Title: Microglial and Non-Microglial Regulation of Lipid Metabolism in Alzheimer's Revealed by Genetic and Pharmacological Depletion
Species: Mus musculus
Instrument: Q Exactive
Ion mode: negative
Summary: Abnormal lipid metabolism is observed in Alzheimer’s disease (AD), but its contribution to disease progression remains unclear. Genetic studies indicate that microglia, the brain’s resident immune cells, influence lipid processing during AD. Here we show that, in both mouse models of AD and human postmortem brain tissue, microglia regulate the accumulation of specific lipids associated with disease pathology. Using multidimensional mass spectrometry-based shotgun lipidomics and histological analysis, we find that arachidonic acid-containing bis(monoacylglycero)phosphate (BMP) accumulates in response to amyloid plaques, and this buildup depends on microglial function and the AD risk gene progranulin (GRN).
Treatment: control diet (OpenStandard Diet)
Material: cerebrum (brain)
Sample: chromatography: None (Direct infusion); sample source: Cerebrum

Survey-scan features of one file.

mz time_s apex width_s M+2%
876.621 194 2.4e4 3 -
564.278 194 2.3e4 6 -
968.845 194 2.3e4 5 -
722.970 194 2.3e4 4 -
660.952 194 2.1e4 7 -
843.592 194 2.0e4 6 -
913.579 194 1.9e4 6 -
956.921 194 1.9e4 7 -
637.445 194 1.5e4 6 -
655.455 194 1.4e4 7 -
643.445 195 4.9e4 5 -
870.944 195 4.7e4 5 -
934.940 195 3.5e4 3 -
856.568 195 2.7e4 3 -
647.463 195 2.7e4 16 -
824.933 195 2.1e4 10 -
724.498 195 4.1e4 5 -
716.521 195 3.6e4 9 -
997.825 195 3.4e4 5 -
578.307 195 3.1e4 5 -
565.537 195 3.0e4 4 -
584.416 195 2.8e4 5 -
700.537 195 2.4e4 12 -
599.319 195 2.4e4 6 -
580.337 195 2.2e4 7 -
718.401 195 2.1e4 6 -
756.935 195 1.8e4 14 -
696.466 195 1.8e4 2 -
613.300 195 1.7e4 5 -
973.123 196 1.5e4 8 -
990.920 196 1.2e4 5 -
740.009 198 1.3e4 6 -
650.941 198 9.4e3 4 -
866.502 199 5.2e4 7 -
892.616 199 3.0e4 5 -
809.430 199 2.7e4 4 -
722.971 199 1.9e4 5 -
876.585 199 1.8e4 3 -
943.425 199 1.6e4 4 -
834.567 199 1.6e4 4 -
675.485 199 1.4e4 8 -
575.955 199 1.4e4 4 -
804.953 200 1.7e4 5 -
569.309 200 1.6e4 6 -
712.484 200 1.6e4 6 -
973.781 201 7.8e4 8 -
882.848 201 5.0e4 5 -
634.335 201 1.5e4 5 -
567.434 201 7.1e4 8 -
709.438 201 6.5e4 5 -
812.542 201 5.6e4 6 -
710.431 201 5.2e4 7 -
757.384 201 5.1e4 5 -
709.369 201 4.3e4 8 -
585.311 201 3.7e4 6 -
617.945 201 3.1e4 4 -
700.938 201 3.1e4 5 -
567.534 201 3.0e4 8 -
667.943 201 3.0e4 7 -
583.471 201 2.8e4 5 -
587.503 201 2.7e4 5 -
942.806 201 2.6e4 4 -
577.261 201 2.4e4 10 -
739.380 201 2.2e4 5 -
967.086 201 2.2e4 7 -
874.928 201 2.1e4 5 -
795.442 201 2.1e4 12 -
559.471 201 2.1e4 8 -
585.487 201 2.1e4 5 -
660.551 201 2.1e4 5 -
720.516 201 2.0e4 4 -
862.234 201 1.9e4 7 -
579.276 201 1.9e4 9 -
795.549 201 1.8e4 5 -
880.509 201 1.7e4 5 -
807.534 201 1.7e4 7 -
994.941 201 1.7e4 8 -
597.427 201 1.5e4 4 -
578.273 203 5.1e4 9 -
608.284 203 2.4e4 9 -
980.134 203 1.4e4 4 -
557.477 203 1.2e4 4 -
581.433 203 1.2e4 4 -
732.479 204 6.1e4 2 -
684.540 204 5.1e4 5 -
815.562 204 3.1e4 7 -
710.468 204 1.9e4 10 -
580.337 204 1.8e4 4 -
584.355 204 1.8e4 8 -
992.417 204 1.6e4 4 -
911.558 204 1.5e4 7 -
813.732 204 1.3e4 3 -
772.526 204 6.6e4 3 -
564.534 204 5.7e4 3 -
835.585 204 4.9e4 5 -
754.573 204 4.2e4 3 -
700.525 204 4.0e4 7 -
721.499 204 3.8e4 2 -
778.573 204 3.6e4 2 -
776.558 204 3.6e4 8 -
